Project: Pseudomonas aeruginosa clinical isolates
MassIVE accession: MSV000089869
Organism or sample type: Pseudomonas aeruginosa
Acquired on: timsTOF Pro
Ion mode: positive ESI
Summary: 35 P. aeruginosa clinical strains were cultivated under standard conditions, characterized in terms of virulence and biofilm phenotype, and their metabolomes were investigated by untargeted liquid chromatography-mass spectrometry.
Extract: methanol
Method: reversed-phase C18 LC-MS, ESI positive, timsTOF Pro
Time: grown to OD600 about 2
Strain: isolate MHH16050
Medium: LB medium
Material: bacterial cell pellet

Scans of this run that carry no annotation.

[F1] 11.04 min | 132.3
86.6/100%; 69.7/15%; 91.4/11%; 91.4/7%; 87.2/6%; 91.5/4%

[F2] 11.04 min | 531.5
254.9/100%; 130.2/82%; 70.7/43%; 226.9/35%; 282.9/32%; 228.9/21%; 255.9/16%; 158.1/9%; 131.2/7%; 229.9/4%; 227.9/4%

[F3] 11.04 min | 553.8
553.8/100%; 535.5/45%; 250.9/26%; 70.7/24%; 536.5/12%; 439.1/11%; 86.6/9%; 420.8/8%; 507.1/6%; 304.9/5%; 341.1/5%; 136.2/4%; 136.2/4%; 282.9/4%; 203.9/4%; 116.3/3%; 496.9/3%; 254.9/3%

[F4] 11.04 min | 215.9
215.9/100%; 159.1/58%; 130.2/24%; 144.1/14%; 120.3/8%; 172.0/8%; 105.4/6%; 158.1/6%; 72.7/6%; 93.5/5%; 173.0/5%; 129.2/4%; 65.7/4%; 160.1/4%; 131.2/4%; 116.3/3%; 128.2/3%; 92.5/3%

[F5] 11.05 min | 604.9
70.7/100%; 228.9/77%; 127.3/41%; 155.1/30%; 110.4/14%; 178.0/10%; 120.3/10%; 86.6/9%; 210.9/9%; 162.0/8%; 523.4/8%; 227.9/7%; 596.7/7%; 537.6/7%; 372.4/7%; 198.9/6%; 113.4/6%; 229.9/6%

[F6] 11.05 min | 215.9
215.9/100%; 159.1/37%; 130.2/19%; 144.1/5%; 158.1/4%; 120.3/4%; 131.2/4%; 172.0/3%; 57.7/3%; 92.5/3%; 160.1/3%; 60.8/2%; 121.3/2%; 198.8/2%; 131.2/2%; 92.5/2%; 65.7/2%; 147.1/2%

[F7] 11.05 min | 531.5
254.9/100%; 130.2/90%; 226.9/48%; 70.7/47%; 282.9/29%; 228.9/21%; 255.9/18%; 227.9/8%; 283.9/7%; 158.1/7%; 131.2/5%; 71.7/5%

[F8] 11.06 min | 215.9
215.9/100%; 159.1/31%; 130.2/10%; 172.0/10%; 120.3/5%; 158.1/4%; 92.5/4%; 92.5/4%; 144.1/3%; 68.7/3%; 173.0/3%; 116.3/2%; 127.2/2%; 113.2/2%; 147.2/2%; 78.6/2%; 145.1/2%; 127.3/2%

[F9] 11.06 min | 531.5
130.2/100%; 254.9/90%; 226.9/48%; 282.9/43%; 70.7/41%; 228.9/22%; 255.9/12%; 283.9/9%; 131.2/9%; 158.1/7%; 227.9/6%

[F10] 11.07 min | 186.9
186.9/100%; 61.8/48%; 99.5/18%; 127.3/11%; 75.6/10%; 89.5/8%; 74.6/4%; 90.5/4%; 146.2/4%; 71.7/4%; 62.7/4%; 145.2/3%; 56.7/3%; 184.9/3%; 160.1/3%; 101.3/3%; 68.7/2%; 117.3/2%

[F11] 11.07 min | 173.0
173.0/100%; 144.1/13%; 131.2/12%; 106.4/11%; 65.7/9%; 54.8/8%; 104.4/8%; 68.7/7%; 118.3/7%; 109.4/7%; 114.2/6%; 77.6/5%; 117.3/5%; 91.5/4%; 103.4/4%

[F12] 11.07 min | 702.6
70.7/100%; 244.9/62%; 86.6/51%; 244.9/49%; 126.3/32%; 200.9/29%; 199.9/29%; 194.9/28%; 229.9/25%; 210.9/23%; 183.0/23%; 518.8/23%; 84.6/21%; 245.9/18%; 120.3/18%; 587.6/18%; 359.4/16%; 516.2/16%

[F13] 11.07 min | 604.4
70.7/100%; 228.9/32%; 116.3/20%; 72.7/19%; 110.4/19%; 127.3/19%; 372.4/18%; 604.4/15%; 155.1/14%; 229.9/13%; 86.6/11%; 234.9/11%; 229.9/11%; 272.9/11%; 178.0/10%; 123.3/10%; 290.0/10%; 261.9/9%

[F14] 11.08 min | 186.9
186.9/100%; 61.8/84%; 99.5/15%; 145.2/13%; 75.6/8%; 115.3/8%; 127.3/7%; 89.5/6%; 83.6/5%; 62.7/5%; 163.1/5%; 90.5/4%; 77.6/4%; 184.9/4%; 68.7/3%; 102.4/3%

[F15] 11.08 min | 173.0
173.0/100%; 144.1/22%; 68.7/11%; 67.7/6%; 109.4/6%; 77.6/5%; 51.8/5%; 89.5/5%; 91.5/4%; 131.2/4%; 145.1/4%; 115.2/4%; 71.7/4%; 80.6/4%; 106.4/4%; 173.0/4%; 118.3/3%; 131.2/3%

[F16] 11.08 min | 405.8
70.7/100%; 130.2/25%; 132.2/18%; 158.1/17%; 222.9/16%; 391.7/12%; 147.1/12%; 229.9/12%; 116.3/11%; 115.4/9%; 130.2/9%; 53.8/8%; 157.1/8%; 95.5/8%; 98.5/8%; 150.2/8%; 256.3/8%; 84.6/8%

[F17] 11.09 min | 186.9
186.9/100%; 61.8/70%; 99.5/11%; 127.3/8%; 145.2/7%; 75.6/7%; 89.5/6%; 62.7/6%; 79.6/5%; 63.7/4%; 68.7/4%; 116.3/3%

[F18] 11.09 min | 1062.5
244.9/100%; 837.1/72%; 245.9/52%; 1062.5/43%; 838.2/42%; 586.5/38%; 70.7/34%; 127.2/25%; 355.3/22%; 587.6/21%; 1050.1/20%; 246.9/19%; 373.4/19%; 935.1/17%; 375.5/16%; 457.4/16%; 72.7/15%; 107.4/14%

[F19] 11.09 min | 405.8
70.7/100%; 130.2/24%; 391.7/23%; 147.1/17%; 238.9/15%; 342.2/15%; 72.7/13%; 243.9/12%; 84.6/11%; 71.7/11%; 130.2/11%; 140.2/10%; 99.5/9%; 228.9/9%; 112.4/8%; 223.9/8%; 170.0/8%; 82.6/7%

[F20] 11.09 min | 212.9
212.9/100%; 169.0/63%; 170.0/61%; 197.9/19%; 102.4/16%; 145.2/12%; 153.0/12%; 194.8/11%; 135.0/9%; 142.2/8%; 155.1/7%

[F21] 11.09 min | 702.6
70.7/100%; 244.9/49%; 72.7/40%; 86.6/31%; 200.9/27%; 228.9/26%; 244.9/21%; 519.3/20%; 210.9/18%; 395.6/18%; 481.4/18%; 469.0/17%; 199.9/16%; 229.9/15%; 273.9/15%; 582.4/15%; 245.9/14%; 131.2/14%

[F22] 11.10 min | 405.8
70.7/100%; 130.2/29%; 147.1/21%; 222.9/15%; 238.9/14%; 86.6/10%; 98.5/10%; 132.2/9%; 228.9/8%; 72.7/8%; 342.2/8%; 242.9/8%; 84.6/8%; 226.9/6%; 112.4/6%; 195.0/5%; 243.9/5%; 130.2/5%

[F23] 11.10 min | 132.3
86.6/100%; 69.7/26%; 109.3/12%; 53.8/11%; 87.6/10%; 109.3/7%; 91.5/5%

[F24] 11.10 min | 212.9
212.9/100%; 197.9/45%; 169.0/44%; 170.0/30%; 115.3/12%; 167.0/12%; 70.7/11%; 153.0/9%; 195.4/8%; 90.5/8%; 87.6/8%; 93.5/8%; 119.3/8%; 185.0/8%; 112.4/7%; 140.1/6%; 71.7/5%; 198.9/5%

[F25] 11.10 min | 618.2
148.1/100%; 210.9/73%; 70.7/66%; 260.9/49%; 116.3/33%; 288.9/28%; 86.6/28%; 175.9/27%; 193.9/22%; 169.0/21%; 183.0/21%; 326.1/19%; 149.1/16%; 72.7/14%; 261.9/12%; 469.5/12%; 84.6/11%; 559.4/11%

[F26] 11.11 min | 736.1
199.9/100%; 70.7/92%; 72.7/69%; 227.9/56%; 344.2/39%; 86.6/37%; 584.5/36%; 101.5/35%; 586.5/35%; 465.0/34%; 584.0/33%; 216.9/32%; 518.8/32%; 228.9/29%; 120.3/26%; 116.3/25%; 635.1/21%; 196.9/18%

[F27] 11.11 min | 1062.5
244.9/100%; 1062.5/38%; 837.1/31%; 642.7/20%; 245.9/15%; 70.7/15%; 194.9/15%; 586.5/15%; 473.6/14%; 342.2/12%; 120.3/11%; 939.7/11%; 838.2/10%; 456.4/10%; 1062.5/8%; 149.1/8%; 815.5/8%; 903.9/8%

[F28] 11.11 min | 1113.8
344.2/100%; 939.7/69%; 1113.8/56%; 226.9/46%; 586.5/45%; 642.8/39%; 198.9/36%; 345.2/29%; 940.7/27%; 228.9/24%; 342.2/24%; 844.4/23%; 539.6/19%; 588.6/19%; 167.1/18%; 194.9/18%; 587.6/18%; 640.7/17%

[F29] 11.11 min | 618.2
148.1/100%; 260.9/68%; 70.7/65%; 288.9/61%; 86.6/48%; 210.9/41%; 175.9/38%; 166.0/36%; 116.3/29%; 261.9/27%; 126.3/24%; 289.9/21%; 183.0/20%; 149.1/19%; 183.0/19%; 242.9/17%; 326.1/17%; 187.0/16%

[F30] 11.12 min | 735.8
70.7/100%; 200.0/92%; 344.2/65%; 86.6/49%; 72.7/46%; 584.5/46%; 227.9/40%; 586.5/36%; 228.9/34%; 101.5/31%; 198.9/31%; 468.5/27%; 584.0/26%; 169.1/24%; 196.9/23%; 118.3/23%; 635.1/23%; 226.9/23%

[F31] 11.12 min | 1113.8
1113.8/100%; 344.2/89%; 226.9/61%; 939.7/42%; 940.7/38%; 642.7/33%; 586.5/29%; 199.9/25%; 456.4/20%; 345.2/19%; 876.5/19%; 1050.1/17%; 487.8/16%; 198.9/14%; 941.8/14%; 473.6/14%; 183.0/13%; 1112.2/13%

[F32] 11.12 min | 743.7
70.7/100%; 86.6/48%; 72.7/46%; 200.0/45%; 344.2/28%; 167.1/27%; 666.3/27%; 210.9/26%; 476.6/26%; 183.0/23%; 194.9/23%; 169.1/21%; 584.0/21%; 519.3/21%; 216.9/19%; 476.1/18%; 520.3/18%; 226.9/18%

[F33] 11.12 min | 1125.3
1125.3/100%; 1006.8/20%; 828.9/19%; 199.9/19%; 1006.2/14%; 198.9/14%; 1007.3/11%; 70.7/11%; 1007.8/10%; 962.5/9%; 344.2/9%; 155.1/8%; 280.0/7%; 308.1/7%; 429.0/7%; 642.7/7%; 227.9/7%; 762.4/7%

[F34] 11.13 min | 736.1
72.7/100%; 70.7/95%; 344.2/67%; 200.0/65%; 586.5/45%; 227.9/41%; 86.6/29%; 228.9/27%; 634.6/27%; 216.9/27%; 584.0/25%; 84.6/23%; 194.9/22%; 226.9/22%; 584.5/21%; 405.7/21%; 126.3/20%; 118.3/20%

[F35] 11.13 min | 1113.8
344.2/100%; 1113.8/82%; 939.7/75%; 226.9/48%; 586.5/47%; 940.7/36%; 1050.1/28%; 642.7/25%; 228.9/24%; 643.8/22%; 308.1/22%; 876.5/18%; 457.4/18%; 72.7/17%; 587.6/17%; 941.8/17%; 1051.1/16%; 409.8/14%

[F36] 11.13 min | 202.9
184.9/100%; 202.9/41%; 130.2/14%; 185.9/14%; 105.4/12%; 54.8/11%; 128.2/10%; 77.6/9%; 183.9/9%; 107.3/9%; 103.4/8%; 55.8/7%; 95.5/7%; 105.4/7%; 83.6/6%; 155.1/6%; 57.7/6%; 119.3/5%

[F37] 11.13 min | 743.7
70.7/100%; 86.6/71%; 200.0/68%; 476.6/66%; 72.7/63%; 666.6/51%; 210.9/45%; 518.8/43%; 476.1/39%; 126.3/35%; 196.9/32%; 677.1/32%; 84.6/30%; 171.0/29%; 183.0/29%; 262.9/29%; 611.0/29%; 71.7/28%

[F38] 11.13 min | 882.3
344.2/100%; 70.7/69%; 225.9/47%; 244.9/43%; 101.5/34%; 456.4/31%; 658.1/29%; 216.9/25%; 340.2/24%; 659.1/24%; 588.6/24%; 803.1/24%; 198.9/22%; 345.2/21%; 882.7/21%; 586.5/19%; 817.5/19%; 642.7/19%

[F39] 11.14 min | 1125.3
1125.3/100%; 1006.8/13%; 1006.2/13%; 344.2/12%; 308.1/7%; 86.6/6%; 1114.8/6%; 828.9/6%; 1007.3/6%; 70.7/5%; 199.9/5%; 228.9/5%; 939.7/5%; 345.2/5%; 963.5/5%; 391.6/5%; 226.9/4%; 183.0/4%

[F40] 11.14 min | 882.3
344.2/100%; 70.7/63%; 340.2/53%; 454.3/48%; 198.9/36%; 658.1/35%; 229.9/32%; 86.6/30%; 126.3/30%; 428.0/29%; 586.5/27%; 342.2/25%; 642.7/25%; 882.0/25%; 198.9/24%; 225.9/23%; 226.9/23%; 173.0/22%

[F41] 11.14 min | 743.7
200.0/100%; 70.7/99%; 72.7/92%; 476.1/90%; 86.6/53%; 71.7/37%; 666.0/35%; 84.6/32%; 227.9/30%; 183.0/29%; 666.3/27%; 468.5/27%; 167.1/27%; 477.1/26%; 518.8/25%; 476.6/24%; 342.2/24%; 344.2/24%

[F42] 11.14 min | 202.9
184.9/100%; 202.9/28%; 185.9/15%; 130.2/14%; 183.9/13%; 82.6/11%; 129.2/8%; 98.4/8%; 102.4/7%; 103.4/7%; 75.6/7%; 140.2/6%; 141.1/6%; 80.6/6%; 157.1/6%; 65.7/6%; 117.3/6%; 66.7/5%

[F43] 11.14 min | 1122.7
1113.2/100%; 344.2/87%; 1114.3/86%; 226.9/74%; 1113.8/70%; 642.8/58%; 586.5/48%; 939.7/46%; 200.0/44%; 1006.2/39%; 1115.3/27%; 1114.8/27%; 342.2/23%; 876.5/23%; 1006.8/22%; 456.4/22%; 198.9/22%; 244.9/21%

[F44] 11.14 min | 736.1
70.7/100%; 200.0/88%; 72.7/56%; 344.2/54%; 227.9/43%; 584.0/39%; 86.6/36%; 586.5/33%; 198.9/31%; 226.9/28%; 634.6/24%; 120.3/22%; 216.9/21%; 244.9/21%; 584.5/21%; 469.0/18%; 468.5/17%; 101.5/16%

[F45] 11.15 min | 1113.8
344.2/100%; 1113.8/98%; 939.7/73%; 226.9/39%; 940.7/39%; 586.5/35%; 70.7/29%; 642.7/21%; 456.4/20%; 1050.1/19%; 345.2/17%; 473.6/15%; 227.9/15%; 198.9/14%; 941.8/14%; 558.0/13%; 947.0/13%; 876.5/13%

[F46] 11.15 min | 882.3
70.7/100%; 344.2/80%; 658.1/51%; 169.1/34%; 120.3/34%; 340.2/31%; 196.9/30%; 86.6/27%; 226.9/25%; 342.2/25%; 216.9/23%; 225.9/23%; 167.1/22%; 650.9/22%; 229.9/21%; 882.7/20%; 650.4/19%; 587.6/18%

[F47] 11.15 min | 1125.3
1125.3/100%; 1006.8/31%; 1006.2/21%; 200.0/18%; 344.2/18%; 1114.8/14%; 227.9/13%; 1007.8/10%; 1007.3/9%; 308.1/8%; 586.5/8%; 828.9/8%; 962.5/8%; 228.9/8%; 579.9/7%; 70.7/7%; 183.0/7%; 246.9/6%

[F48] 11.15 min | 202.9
184.9/100%; 185.9/40%; 202.9/31%; 103.5/14%; 54.8/13%; 162.9/11%; 155.1/10%; 82.6/10%; 116.3/10%; 130.2/10%; 202.9/9%; 171.0/9%; 88.5/9%; 142.1/8%; 86.5/8%; 115.3/8%; 119.2/8%; 127.3/7%

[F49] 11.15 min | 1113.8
1113.8/100%; 344.2/50%; 939.7/37%; 226.9/20%; 586.5/19%; 940.7/17%; 345.2/12%; 642.7/9%; 1050.1/7%; 198.9/7%; 456.4/6%; 587.6/6%; 70.7/6%; 941.8/6%; 473.6/5%; 342.2/5%; 947.0/5%; 643.8/5%

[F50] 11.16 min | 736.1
70.7/100%; 200.0/57%; 72.7/57%; 344.2/50%; 86.6/38%; 586.5/35%; 216.9/29%; 227.9/24%; 468.5/19%; 198.9/17%; 194.9/17%; 342.2/17%; 120.3/16%; 101.5/15%; 244.9/15%; 183.0/15%; 200.9/15%; 126.3/14%

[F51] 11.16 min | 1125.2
1125.3/100%; 1006.2/24%; 200.0/24%; 1006.8/18%; 1007.3/15%; 344.2/12%; 226.9/12%; 70.7/10%; 228.9/9%; 1114.8/9%; 227.9/8%; 308.1/8%; 704.8/7%; 828.9/6%; 1007.8/5%; 194.9/5%; 947.0/5%; 587.6/4%

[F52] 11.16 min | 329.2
70.7/100%; 329.2/52%; 158.1/48%; 175.0/43%; 144.1/32%; 112.4/20%; 115.4/19%; 116.3/18%; 270.0/17%; 312.1/16%; 155.2/14%; 97.5/13%; 114.4/13%; 120.3/13%; 71.7/11%; 116.3/10%; 95.5/9%; 130.3/9%

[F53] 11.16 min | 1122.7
344.2/100%; 1113.8/97%; 1113.2/68%; 1006.2/65%; 939.7/58%; 198.9/54%; 1114.3/54%; 226.9/52%; 586.5/41%; 345.2/30%; 199.9/30%; 1006.8/29%; 1114.8/27%; 642.7/23%; 244.9/21%; 1115.3/21%; 828.4/20%; 155.1/19%

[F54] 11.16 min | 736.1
70.7/100%; 200.0/80%; 72.7/76%; 344.2/63%; 227.9/41%; 86.6/37%; 586.5/37%; 226.9/28%; 584.0/25%; 120.3/25%; 468.5/23%; 84.6/23%; 126.3/23%; 518.8/22%; 198.9/22%; 216.9/21%; 342.2/21%; 519.3/20%

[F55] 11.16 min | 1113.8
344.2/100%; 1113.8/98%; 939.7/60%; 226.9/50%; 586.5/38%; 940.7/30%; 198.9/29%; 70.7/25%; 642.8/23%; 228.9/22%; 456.4/22%; 345.2/18%; 342.2/17%; 587.6/16%; 941.8/16%; 246.9/16%; 947.0/15%; 1050.1/15%

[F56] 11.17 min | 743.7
200.0/100%; 70.7/96%; 476.1/87%; 72.7/81%; 86.6/44%; 227.9/43%; 476.6/42%; 84.6/34%; 666.0/32%; 518.8/26%; 118.3/26%; 126.3/25%; 344.2/24%; 665.6/24%; 677.1/21%; 226.9/20%; 584.0/20%; 155.1/18%

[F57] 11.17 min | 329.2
70.7/100%; 158.1/99%; 175.0/97%; 329.2/84%; 144.1/40%; 270.0/35%; 116.3/34%; 112.4/28%; 115.4/25%; 312.1/22%; 112.3/17%; 176.0/16%; 95.5/15%; 155.2/15%; 81.6/13%; 57.8/13%; 223.9/13%; 226.0/12%

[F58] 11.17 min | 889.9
70.7/100%; 344.2/56%; 340.2/47%; 198.9/47%; 173.0/39%; 197.9/36%; 890.3/34%; 889.9/34%; 889.6/29%; 86.6/28%; 244.9/28%; 72.7/27%; 196.9/27%; 658.1/27%; 225.9/24%; 194.9/22%; 820.6/21%; 642.8/21%

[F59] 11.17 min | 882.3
344.2/100%; 882.3/56%; 70.7/48%; 658.1/32%; 226.9/31%; 586.5/29%; 882.0/27%; 882.7/25%; 853.7/23%; 345.2/22%; 853.2/22%; 120.3/21%; 225.9/20%; 454.3/19%; 659.1/18%; 854.2/17%; 340.2/16%; 198.9/16%

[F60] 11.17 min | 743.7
70.7/100%; 200.0/55%; 72.7/28%; 665.6/26%; 86.6/26%; 476.1/23%; 200.9/19%; 227.9/18%; 477.1/17%; 666.3/17%; 667.0/15%; 71.7/15%; 634.6/14%; 228.9/13%; 344.2/13%; 666.6/13%; 198.9/12%; 197.0/12%

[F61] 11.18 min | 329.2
70.7/100%; 329.2/85%; 158.1/81%; 175.0/48%; 116.3/42%; 270.0/31%; 60.8/24%; 112.4/23%; 115.4/22%; 312.1/22%; 72.7/18%; 144.1/16%; 114.4/14%; 113.4/13%; 141.1/13%; 130.3/13%; 61.8/10%; 71.7/10%

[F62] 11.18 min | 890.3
70.7/100%; 344.2/82%; 225.9/43%; 197.0/38%; 198.9/34%; 226.9/31%; 345.2/31%; 101.5/26%; 678.1/26%; 340.2/26%; 194.9/25%; 325.1/24%; 889.9/21%; 658.1/21%; 84.6/20%; 750.5/20%; 86.6/19%; 659.1/18%

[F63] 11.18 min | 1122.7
1113.8/100%; 344.2/92%; 1113.2/71%; 1114.3/62%; 226.9/60%; 939.7/44%; 1114.8/41%; 586.5/38%; 828.4/34%; 1006.8/30%; 642.7/28%; 345.2/27%; 940.7/26%; 947.0/26%; 227.9/26%; 1006.2/25%; 200.0/25%; 198.9/23%

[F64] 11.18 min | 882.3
344.2/100%; 658.1/65%; 70.7/54%; 882.3/49%; 882.7/44%; 882.0/37%; 226.9/36%; 853.2/30%; 586.5/30%; 853.7/28%; 225.9/28%; 659.1/24%; 86.6/23%; 340.2/23%; 120.3/22%; 244.9/21%; 345.2/20%; 456.4/18%

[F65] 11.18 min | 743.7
200.0/100%; 70.7/69%; 72.7/60%; 227.9/42%; 86.6/40%; 476.6/35%; 476.1/26%; 666.6/24%; 344.2/21%; 183.0/17%; 584.5/15%; 181.0/15%; 198.9/15%; 210.9/15%; 120.3/14%; 141.2/13%; 194.9/13%; 155.1/12%

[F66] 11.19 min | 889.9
344.2/100%; 70.7/97%; 225.9/31%; 889.9/30%; 198.9/26%; 658.1/23%; 890.3/23%; 101.5/22%; 342.2/22%; 200.9/22%; 345.2/20%; 226.9/19%; 72.7/19%; 642.8/17%; 86.6/16%; 454.3/15%; 677.1/15%; 325.1/14%

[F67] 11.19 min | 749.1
671.1/100%; 200.0/84%; 671.4/64%; 673.1/57%; 227.9/40%; 671.8/28%; 476.1/27%; 673.8/23%; 155.1/23%; 183.0/17%; 141.2/15%; 72.7/14%; 638.0/14%; 70.7/13%; 672.1/12%; 86.6/11%; 586.5/10%; 672.4/10%

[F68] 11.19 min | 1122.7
1113.8/100%; 344.2/61%; 1114.3/50%; 226.9/39%; 939.7/39%; 1113.2/38%; 1006.2/37%; 198.9/36%; 586.5/33%; 1050.1/29%; 70.7/27%; 228.9/25%; 642.7/24%; 940.7/24%; 200.0/22%; 947.0/20%; 1114.8/19%; 456.4/18%

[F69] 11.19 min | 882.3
344.2/100%; 882.3/69%; 70.7/53%; 658.1/52%; 882.7/38%; 853.7/32%; 198.9/30%; 882.0/28%; 586.5/25%; 853.2/25%; 340.2/24%; 225.9/22%; 454.3/22%; 244.9/20%; 342.2/19%; 197.0/19%; 345.2/18%; 659.1/17%

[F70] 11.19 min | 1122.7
344.2/100%; 1113.8/83%; 1113.2/66%; 1006.2/62%; 1114.3/57%; 939.7/45%; 226.9/33%; 1006.8/31%; 642.7/29%; 70.7/24%; 940.7/24%; 199.9/22%; 227.9/21%; 308.1/20%; 1050.1/20%; 456.4/18%; 1114.8/18%; 194.9/17%

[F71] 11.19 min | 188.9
189.0/100%; 171.0/61%; 118.3/37%; 91.5/27%; 172.0/20%; 106.4/9%; 116.3/9%; 89.5/8%; 124.2/8%; 93.5/7%; 143.2/7%; 144.2/7%; 77.6/7%; 132.2/7%; 101.5/7%; 142.1/7%; 78.6/6%; 147.2/6%

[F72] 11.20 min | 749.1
671.4/100%; 199.9/70%; 671.1/63%; 70.7/51%; 671.8/48%; 86.6/27%; 72.7/24%; 227.9/20%; 141.2/20%; 672.1/16%; 673.1/15%; 673.5/14%; 518.8/14%; 229.9/12%; 667.3/10%; 244.9/10%; 167.1/10%; 672.4/9%

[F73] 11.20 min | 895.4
895.4/100%; 826.1/90%; 70.7/68%; 828.9/67%; 826.5/64%; 895.1/57%; 344.2/44%; 895.8/39%; 895.2/33%; 225.9/33%; 828.5/32%; 210.9/30%; 826.8/27%; 661.7/26%; 658.1/25%; 130.2/24%; 454.3/22%; 827.2/22%

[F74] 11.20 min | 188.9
189.0/100%; 171.0/32%; 118.3/18%; 144.2/9%; 169.0/9%; 77.6/8%; 141.1/6%; 75.6/6%; 108.3/5%; 172.0/5%; 106.4/4%; 152.1/4%; 87.5/4%; 117.3/4%; 132.3/4%; 130.2/4%; 93.5/4%; 128.2/4%
